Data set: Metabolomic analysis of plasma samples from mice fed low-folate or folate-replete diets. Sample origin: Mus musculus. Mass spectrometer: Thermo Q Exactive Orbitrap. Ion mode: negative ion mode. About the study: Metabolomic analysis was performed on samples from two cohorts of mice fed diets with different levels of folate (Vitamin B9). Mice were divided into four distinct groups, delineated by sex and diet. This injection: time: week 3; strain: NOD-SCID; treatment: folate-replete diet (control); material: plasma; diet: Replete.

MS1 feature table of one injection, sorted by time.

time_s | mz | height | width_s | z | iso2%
540 | 215.056 | 7.4e4 | 21 | - | -
540 | 166.039 | 5.3e4 | 8 | - | -
540 | 399.096 | 4.3e4 | 5 | - | -
540 | 159.030 | 3.9e4 | 15 | - | -
540 | 203.057 | 3.9e4 | 8 | - | -
541 | 177.041 | 1.8e5 | 14 | - | -
541 | 341.151 | 1.3e5 | 12 | - | -
541 | 112.052 | 1.0e5 | 12 | - | -
541 | 571.152 | 8.4e4 | 7 | - | -
541 | 161.010 | 7.8e4 | 18 | - | -
541 | 843.565 | 7.8e4 | 57 | - | -
541 | 299.026 | 7.7e4 | 8 | - | -
541 | 205.160 | 5.3e4 | 114 | - | -
541 | 154.999 | 5.2e4 | 8 | - | -
541 | 288.121 | 4.7e4 | 10 | - | -
541 | 323.088 | 3.5e4 | 6 | - | -
542 | 224.066 | 1.1e5 | 15 | - | -
542 | 212.066 | 1.1e5 | 13 | - | -
542 | 563.166 | 7.6e4 | 8 | - | -
542 | 369.086 | 5.0e4 | 5 | - | -
542 | 541.140 | 4.4e4 | 8 | - | -
542 | 124.041 | 3.4e4 | 6 | - | -
543 | 310.115 | 2.8e5 | 10 | - | -
543 | 245.115 | 8.0e4 | 14 | - | -
543 | 533.154 | 7.8e4 | 8 | - | -
543 | 268.104 | 7.3e4 | 8 | - | -
543 | 127.077 | 5.9e4 | 69 | - | -
543 | 141.020 | 4.4e4 | 32 | - | -
544 | 92.048 | 3.7e5 | 9 | - | -
544 | 125.900 | 3.3e5 | 12 | - | -
544 | 463.094 | 1.9e5 | 20 | - | -
544 | 215.812 | 6.2e4 | 13 | - | -
544 | 235.041 | 5.0e4 | 9 | - | -
544 | 256.990 | 4.7e4 | 10 | - | -
546 | 887.922 | 9.0e4 | 9 | - | -
546 | 215.016 | 8.7e4 | 15 | - | -
546 | 218.811 | 8.7e4 | 17 | - | -
546 | 139.985 | 8.7e4 | 19 | - | -
546 | 216.810 | 7.5e4 | 19 | - | -
546 | 72.017 | 7.1e4 | 16 | - | -
546 | 248.974 | 6.6e4 | 50 | - | -
546 | 294.012 | 5.9e4 | 9 | - | -
546 | 363.005 | 4.9e4 | 13 | - | -
546 | 217.072 | 4.2e4 | 15 | - | -
546 | 141.005 | 4.1e4 | 7 | - | -
547 | 220.808 | 1.2e5 | 15 | - | -
547 | 97.030 | 1.2e5 | 28 | - | -
547 | 257.820 | 1.1e5 | 9 | - | -
547 | 278.982 | 9.4e4 | 24 | - | -
547 | 187.042 | 8.2e4 | 10 | - | -
547 | 384.120 | 6.7e4 | 28 | - | -
547 | 520.158 | 6.6e4 | 10 | - | -
547 | 116.973 | 5.2e4 | 13 | - | -
547 | 257.034 | 4.8e4 | 7 | - | -
547 | 218.041 | 4.6e4 | 20 | - | -
547 | 186.116 | 4.3e4 | 17 | - | -
547 | 285.035 | 3.9e4 | 9 | - | -
547 | 936.623 | 3.9e4 | 5 | - | -
547 | 144.111 | 3.7e4 | 13 | - | -
548 | 174.829 | 3.8e5 | 12 | - | -
548 | 165.020 | 2.5e5 | 7 | - | -
548 | 176.045 | 2.1e5 | 15 | - | -
548 | 83.014 | 2.0e5 | 16 | - | -
548 | 275.000 | 1.9e5 | 14 | - | -
548 | 153.017 | 1.7e5 | 13 | - | -
548 | 141.017 | 1.5e5 | 15 | - | -
548 | 185.056 | 1.2e5 | 13 | - | -
548 | 217.041 | 1.2e5 | 16 | - | -
548 | 215.050 | 1.1e5 | 16 | - | -
548 | 347.076 | 1.0e5 | 30 | - | -
548 | 401.077 | 9.7e4 | 22 | - | -
548 | 303.922 | 9.3e4 | 8 | - | -
548 | 218.807 | 7.4e4 | 17 | - | -
548 | 192.052 | 7.2e4 | 14 | - | -
548 | 894.592 | 6.7e4 | 66 | - | -
548 | 427.061 | 6.5e4 | 9 | - | -
548 | 201.040 | 5.7e4 | 27 | - | -
548 | 184.962 | 5.7e4 | 37 | - | -
548 | 209.935 | 4.9e4 | 9 | - | -
548 | 300.113 | 4.5e4 | 12 | - | -
548 | 128.973 | 4.1e4 | 7 | - | -
549 | 149.046 | 2.4e5 | 20 | - | -
549 | 118.981 | 1.6e5 | 22 | - | -
549 | 239.023 | 1.4e5 | 16 | - | -
549 | 255.823 | 1.1e5 | 8 | - | -
549 | 168.051 | 9.6e4 | 28 | - | -
549 | 261.060 | 9.4e4 | 7 | - | -
549 | 269.088 | 8.6e4 | 10 | - | -
549 | 214.073 | 8.5e4 | 10 | - | -
549 | 221.013 | 8.4e4 | 22 | - | -
549 | 276.997 | 7.5e4 | 36 | - | -
549 | 169.834 | 7.3e4 | 7 | - | -
549 | 214.945 | 6.0e4 | 8 | - | -
549 | 214.811 | 5.9e4 | 14 | - | -
549 | 285.027 | 4.8e4 | 14 | - | -
549 | 113.027 | 4.8e4 | 21 | - | -
549 | 170.119 | 4.4e4 | 16 | - | -
549 | 81.035 | 3.9e4 | 14 | - | -
549 | 136.992 | 3.5e4 | 15 | - | -
549 | 127.015 | 3.4e4 | 8 | - | -
549 | 964.652 | 3.2e4 | 8 | - | -
550 | 73.030 | 2.0e5 | 30 | - | -
550 | 215.118 | 1.5e5 | 21 | - | -
550 | 176.826 | 1.4e5 | 12 | - | -
550 | 148.991 | 1.2e5 | 17 | - | -
550 | 569.153 | 9.2e4 | 8 | - | -
550 | 307.085 | 8.7e4 | 23 | - | -
550 | 127.021 | 7.6e4 | 10 | - | -
550 | 314.100 | 6.8e4 | 13 | - | -
550 | 284.030 | 6.8e4 | 12 | - | -
550 | 96.985 | 5.4e4 | 32 | - | -
550 | 217.116 | 5.2e4 | 18 | - | -
550 | 116.929 | 4.9e4 | 25 | - | -
550 | 339.898 | 4.7e4 | 7 | - | -
550 | 490.978 | 4.4e4 | 9 | - | -
550 | 792.537 | 3.7e4 | 8 | - | -
551 | 125.025 | 2.2e5 | 19 | - | -
551 | 446.086 | 2.1e5 | 27 | 1 | -
551 | 83.014 | 1.9e5 | 8 | - | -
551 | 72.993 | 1.3e5 | 20 | - | -
551 | 367.137 | 8.6e4 | 22 | - | -
551 | 390.145 | 8.0e4 | 19 | - | -
551 | 341.896 | 7.9e4 | 9 | - | -
551 | 215.070 | 5.5e4 | 16 | - | -
551 | 367.293 | 4.8e4 | 8 | - | -
551 | 299.099 | 4.6e4 | 10 | - | -
551 | 157.032 | 3.6e4 | 5 | - | -
552 | 444.087 | 2.7e5 | 27 | - | -
552 | 298.115 | 2.6e5 | 24 | - | -
552 | 381.102 | 7.7e4 | 9 | - | -
552 | 247.130 | 6.4e4 | 9 | - | -
552 | 462.097 | 6.4e4 | 15 | - | -
552 | 331.125 | 5.4e4 | 8 | - | -
552 | 757.205 | 5.0e4 | 10 | - | -
552 | 523.061 | 4.8e4 | 21 | - | -
552 | 184.062 | 4.7e4 | 21 | - | -
552 | 219.170 | 4.6e4 | 22 | - | -
552 | 111.045 | 4.6e4 | 33 | - | -
554 | 147.066 | 1.9e5 | 5 | - | -
554 | 205.053 | 1.8e5 | 29 | - | -
554 | 215.019 | 1.2e5 | 6 | - | -
554 | 427.073 | 1.0e5 | 12 | - | -
554 | 213.050 | 8.2e4 | 8 | - | -
554 | 249.047 | 6.1e4 | 6 | - | -
554 | 357.078 | 6.0e4 | 6 | - | -
554 | 329.097 | 5.9e4 | 7 | - | -
554 | 267.073 | 5.5e4 | 9 | - | -
554 | 180.067 | 4.5e4 | 43 | - | -
554 | 123.009 | 3.8e4 | 33 | - | -
554 | 888.568 | 3.6e4 | 12 | - | -
555 | 554.160 | 3.5e5 | 32 | - | -
555 | 385.117 | 2.0e5 | 31 | - | -
555 | 227.065 | 1.6e5 | 7 | - | -
555 | 322.114 | 1.5e5 | 8 | - | -
555 | 162.049 | 1.4e5 | 20 | - | -
555 | 205.018 | 1.1e5 | 10 | - | -
555 | 278.929 | 8.7e4 | 7 | - | -
555 | 334.107 | 7.9e4 | 7 | - | -
555 | 303.140 | 7.1e4 | 13 | - | -
555 | 807.109 | 5.2e4 | 9 | - | -
555 | 295.229 | 5.1e4 | 10 | - | -
555 | 283.038 | 4.7e4 | 12 | - | -
556 | 223.799 | 3.6e5 | 79 | - | -
556 | 239.065 | 3.0e5 | 9 | - | -
556 | 367.082 | 2.8e5 | 32 | - | -
556 | 225.796 | 2.0e5 | 83 | - | -
556 | 127.898 | 2.0e5 | 68 | - | -
556 | 145.015 | 1.5e5 | 7 | - | -
556 | 288.077 | 1.4e5 | 9 | - | -
556 | 231.099 | 1.3e5 | 10 | - | -
556 | 111.009 | 1.0e5 | 7 | - | -
556 | 145.108 | 1.0e5 | 5 | - | -
556 | 633.135 | 9.3e4 | 15 | - | -
556 | 475.166 | 8.7e4 | 6 | - | -
556 | 183.018 | 8.6e4 | 13 | - | -
556 | 534.161 | 8.5e4 | 9 | - | -
556 | 227.104 | 8.3e4 | 15 | - | -
556 | 280.926 | 8.3e4 | 7 | - | -
556 | 393.103 | 8.3e4 | 9 | - | -
556 | 215.056 | 8.3e4 | 26 | - | -
556 | 284.033 | 7.7e4 | 15 | - | -
556 | 315.102 | 7.5e4 | 6 | - | -
556 | 548.061 | 7.3e4 | 9 | - | -
556 | 113.061 | 5.7e4 | 28 | - | -
556 | 265.020 | 5.4e4 | 21 | - | -
556 | 135.046 | 5.2e4 | 100 | - | -
556 | 111.020 | 5.2e4 | 51 | - | -
556 | 402.166 | 4.8e4 | 6 | - | -
556 | 128.049 | 4.4e4 | 8 | - | -
556 | 380.073 | 4.3e4 | 10 | - | -
556 | 77.970 | 4.0e4 | 19 | - | -
556 | 229.083 | 3.6e4 | 7 | - | -
556 | 173.082 | 3.6e4 | 71 | - | -
557 | 187.073 | 3.3e5 | 12 | - | -
557 | 203.021 | 3.2e5 | 10 | - | -
557 | 535.157 | 3.2e5 | 9 | 1 | -
557 | 360.012 | 3.2e5 | 12 | - | -
557 | 818.561 | 2.8e5 | 179 | - | -
557 | 333.112 | 2.0e5 | 8 | - | -
557 | 459.171 | 1.9e5 | 7 | - | -
557 | 385.093 | 1.6e5 | 8 | - | -
557 | 549.057 | 1.4e5 | 6 | - | -
557 | 187.109 | 1.3e5 | 10 | - | -
557 | 494.168 | 1.1e5 | 7 | - | -
557 | 300.121 | 9.5e4 | 15 | - | -
557 | 371.072 | 8.4e4 | 5 | - | -
557 | 101.072 | 8.1e4 | 8 | - | -
557 | 497.139 | 7.6e4 | 5 | - | -
557 | 703.211 | 6.2e4 | 7 | - | -
557 | 261.055 | 5.3e4 | 8 | - | -
557 | 369.090 | 4.4e4 | 7 | - | -
557 | 229.072 | 3.7e4 | 71 | - | -
558 | 181.029 | 4.0e5 | 9 | - | -
558 | 481.165 | 3.6e5 | 7 | - | -
558 | 356.151 | 3.5e5 | 10 | 1 | -
558 | 495.165 | 2.8e5 | 7 | - | -
558 | 329.088 | 2.0e5 | 8 | - | -
558 | 108.013 | 1.7e5 | 9 | - | -
558 | 403.103 | 1.6e5 | 8 | - | -
558 | 276.064 | 1.1e5 | 7 | - | -
558 | 332.116 | 7.0e4 | 8 | - | -
558 | 95.976 | 6.9e4 | 8 | - | -
558 | 524.201 | 6.6e4 | 6 | - | -
558 | 82.030 | 6.2e4 | 17 | - | -
558 | 457.168 | 5.6e4 | 7 | - | -
558 | 209.935 | 3.4e4 | 6 | - | -
559 | 319.028 | 4.1e5 | 9 | 1 | -
559 | 109.041 | 3.6e5 | 13 | - | -
559 | 125.036 | 2.7e5 | 10 | - | -
559 | 79.957 | 2.6e5 | 8 | - | -
559 | 114.936 | 1.3e5 | 157 | - | -
559 | 514.103 | 1.1e5 | 7 | - | -
559 | 291.132 | 9.7e4 | 6 | - | -
559 | 281.028 | 8.4e4 | 8 | - | -
559 | 475.148 | 7.8e4 | 7 | - | -
559 | 203.057 | 7.2e4 | 15 | - | -
559 | 649.218 | 6.9e4 | 6 | - | -
559 | 242.052 | 6.7e4 | 21 | - | -
559 | 252.055 | 5.4e4 | 7 | - | -
559 | 122.025 | 5.0e4 | 23 | - | -
559 | 930.658 | 4.9e4 | 8 | - | -
561 | 309.110 | 4.1e5 | 10 | - | -
561 | 432.130 | 3.7e5 | 8 | - | -
561 | 382.049 | 3.4e5 | 10 | - | -
561 | 460.110 | 2.8e5 | 6 | - | -
561 | 138.020 | 2.3e5 | 45 | - | -
561 | 458.127 | 1.7e5 | 7 | - | -
561 | 438.986 | 8.8e4 | 13 | - | -
561 | 397.006 | 7.2e4 | 9 | - | -
561 | 227.794 | 6.9e4 | 85 | - | -
561 | 100.041 | 5.2e4 | 24 | - | -
561 | 189.077 | 5.0e4 | 60 | - | -
561 | 365.137 | 3.7e4 | 7 | - | -
562 | 335.096 | 3.9e5 | 23 | 1 | 20
562 | 286.061 | 2.9e5 | 13 | - | -
562 | 202.073 | 1.9e5 | 10 | - | -
562 | 319.079 | 1.2e5 | 9 | - | -
562 | 188.105 | 1.1e5 | 10 | - | -
562 | 166.018 | 8.7e4 | 15 | - | -
562 | 145.098 | 8.4e4 | 14 | - | -
562 | 116.935 | 7.6e4 | 208 | - | -
562 | 185.155 | 6.0e4 | 89 | - | -
562 | 454.093 | 5.7e4 | 6 | - | -
562 | 181.966 | 5.4e4 | 13 | - | -
562 | 434.125 | 5.4e4 | 13 | - | -
562 | 436.114 | 4.3e4 | 6 | - | -
562 | 244.083 | 4.1e4 | 14 | - | -
562 | 177.093 | 3.3e4 | 8 | - | -
563 | 174.017 | 3.4e5 | 17 | - | -
563 | 142.999 | 2.9e5 | 15 | - | -
563 | 439.056 | 1.6e5 | 9 | - | -
563 | 308.033 | 1.2e5 | 9 | - | -
563 | 208.986 | 8.8e4 | 15 | - | -
563 | 438.116 | 8.7e4 | 7 | - | -
563 | 123.057 | 7.7e4 | 58 | - | -
563 | 607.108 | 5.0e4 | 10 | - | -
563 | 167.108 | 5.0e4 | 49 | - | -
563 | 586.054 | 4.5e4 | 5 | - | -
564 | 123.971 | 1.9e5 | 15 | - | -
564 | 529.159 | 1.4e5 | 14 | - | -
564 | 300.040 | 8.5e4 | 35 | - | -
564 | 492.121 | 7.8e4 | 13 | - | -
564 | 485.026 | 7.2e4 | 9 | - | -
564 | 270.077 | 7.0e4 | 8 | - | -
564 | 433.134 | 5.2e4 | 7 | - | -
564 | 433.039 | 5.0e4 | 7 | - | -
564 | 363.075 | 4.9e4 | 12 | - | -
564 | 221.183 | 4.7e4 | 67 | - | -
564 | 141.092 | 4.6e4 | 14 | - | -
564 | 269.213 | 3.4e4 | 32 | - | -
565 | 870.594 | 1.7e5 | 200 | - | -
565 | 486.023 | 1.4e5 | 15 | - | -
565 | 408.046 | 9.9e4 | 15 | - | -
565 | 124.015 | 8.9e4 | 15 | - | -
565 | 158.127 | 7.7e4 | 8 | - | -
565 | 314.041 | 6.4e4 | 22 | - | -
565 | 259.058 | 5.7e4 | 10 | - | -
565 | 155.072 | 4.4e4 | 67 | - | -
565 | 282.253 | 3.5e4 | 77 | - | -
565 | 116.960 | 3.2e4 | 7 | - | -
566 | 304.072 | 4.0e5 | 17 | - | -
566 | 418.002 | 2.4e5 | 15 | - | -
566 | 87.045 | 2.2e5 | 27 | - | -
566 | 273.000 | 2.1e5 | 16 | - | -
566 | 543.017 | 1.6e5 | 13 | - | -
566 | 613.124 | 1.1e5 | 12 | - | -
566 | 218.067 | 8.2e4 | 10 | - | -
566 | 668.032 | 7.1e4 | 8 | - | -
566 | 299.098 | 3.7e4 | 21 | - | -
566 | 307.068 | 3.3e4 | 12 | - | -
566 | 228.000 | 3.2e4 | 16 | - | -
568 | 499.052 | 3.6e5 | 9 | 1 | 16
568 | 125.005 | 2.1e5 | 15 | - | -
568 | 286.978 | 1.9e5 | 17 | - | -
568 | 404.106 | 1.4e5 | 12 | - | -
568 | 591.140 | 1.2e5 | 9 | - | -
568 | 396.007 | 1.0e5 | 13 | - | -
568 | 648.077 | 9.0e4 | 10 | - | -
568 | 411.984 | 8.5e4 | 7 | - | -
568 | 654.176 | 7.5e4 | 12 | - | -
568 | 564.999 | 7.4e4 | 15 | - | -
568 | 316.035 | 6.3e4 | 13 | - | -
568 | 863.155 | 5.0e4 | 8 | - | -
568 | 273.008 | 5.0e4 | 19 | - | -
568 | 288.975 | 3.9e4 | 14 | - | -
569 | 113.036 | 3.2e5 | 14 | - | -
569 | 521.034 | 2.8e5 | 10 | 1 | 21
569 | 624.070 | 1.4e5 | 9 | - | -
569 | 311.110 | 1.3e5 | 14 | - | -
569 | 646.051 | 1.0e5 | 9 | - | -
569 | 236.078 | 7.3e4 | 29 | - | -
569 | 374.038 | 6.4e4 | 7 | - | -
569 | 793.049 | 6.2e4 | 8 | - | -
569 | 841.175 | 6.2e4 | 6 | - | -
569 | 361.093 | 5.4e4 | 13 | - | -
569 | 200.057 | 4.0e4 | 6 | - | -
570 | 473.163 | 2.3e5 | 11 | - | -
570 | 461.157 | 1.4e5 | 9 | - | -
570 | 771.068 | 9.8e4 | 10 | - | -
570 | 749.087 | 9.6e4 | 9 | - | -
570 | 874.101 | 8.7e4 | 8 | - | -
570 | 336.142 | 8.7e4 | 10 | - | -
570 | 488.106 | 8.3e4 | 13 | - | -
570 | 544.101 | 6.0e4 | 10 | - | -
570 | 896.083 | 5.1e4 | 6 | - | -
570 | 95.025 | 4.5e4 | 23 | - | -
570 | 221.119 | 3.8e4 | 62 | - | -
570 | 738.138 | 3.7e4 | 7 | - | -
570 | 136.041 | 3.4e4 | 60 | - | -
570 | 92.048 | 3.2e4 | 16 | - | -
571 | 124.044 | 1.8e5 | 13 | - | -
571 | 115.004 | 1.6e5 | 20 | - | -
571 | 257.078 | 1.4e5 | 9 | - | -
571 | 123.970 | 1.4e5 | 5 | - | -
571 | 391.104 | 1.3e5 | 11 | - | -
571 | 396.019 | 6.6e4 | 12 | - | -
571 | 409.100 | 6.6e4 | 18 | - | -
571 | 533.137 | 4.7e4 | 16 | - | -
571 | 270.096 | 4.4e4 | 13 | - | -
571 | 213.077 | 4.3e4 | 36 | - | -
571 | 153.028 | 4.3e4 | 14 | - | -
571 | 558.988 | 3.8e4 | 12 | - | -
572 | 266.089 | 2.4e5 | 12 | - | -
572 | 173.046 | 1.7e5 | 46 | - | -
572 | 272.008 | 1.1e5 | 17 | - | -
572 | 479.924 | 6.9e4 | 13 | - | -
572 | 585.127 | 5.4e4 | 9 | - | -
572 | 219.171 | 4.8e4 | 12 | - | -
572 | 216.810 | 4.5e4 | 7 | - | -
572 | 868.575 | 4.1e4 | 93 | - | -
573 | 363.092 | 1.1e5 | 14 | - | -
573 | 124.046 | 8.8e4 | 11 | - | -
573 | 267.073 | 8.7e4 | 13 | - | -
573 | 243.018 | 6.9e4 | 11 | - | -
573 | 763.567 | 4.5e4 | 169 | - | -
573 | 185.046 | 3.6e4 | 64 | - | -
573 | 474.167 | 3.4e4 | 10 | - | -
573 | 137.105 | 3.2e4 | 23 | - | -
575 | 278.043 | 1.5e5 | 14 | - | -
575 | 401.947 | 1.0e5 | 13 | - | -
575 | 202.120 | 9.0e4 | 14 | - | -
575 | 299.970 | 5.7e4 | 14 | - | -
575 | 298.973 | 5.1e4 | 21 | - | -
575 | 357.940 | 4.1e4 | 19 | - | -
575 | 418.115 | 3.7e4 | 6 | - | -
575 | 425.040 | 3.6e4 | 7 | - | -
576 | 164.000 | 1.3e5 | 21 | - | -
576 | 206.011 | 8.4e4 | 13 | - | -
576 | 313.052 | 6.1e4 | 14 | - | -
576 | 218.011 | 5.7e4 | 15 | - | -
576 | 419.958 | 5.6e4 | 9 | - | -
576 | 310.997 | 5.4e4 | 11 | - | -
576 | 328.926 | 3.4e4 | 9 | - | -
576 | 888.021 | 3.2e4 | 18 | - | -
577 | 174.829 | 1.5e5 | 13 | - | -
577 | 222.044 | 1.4e5 | 12 | - | -
577 | 220.808 | 1.1e5 | 13 | - | -
577 | 216.811 | 9.3e4 | 9 | - | -
577 | 219.809 | 5.9e4 | 14 | - | -
577 | 144.046 | 3.5e4 | 11 | - | -
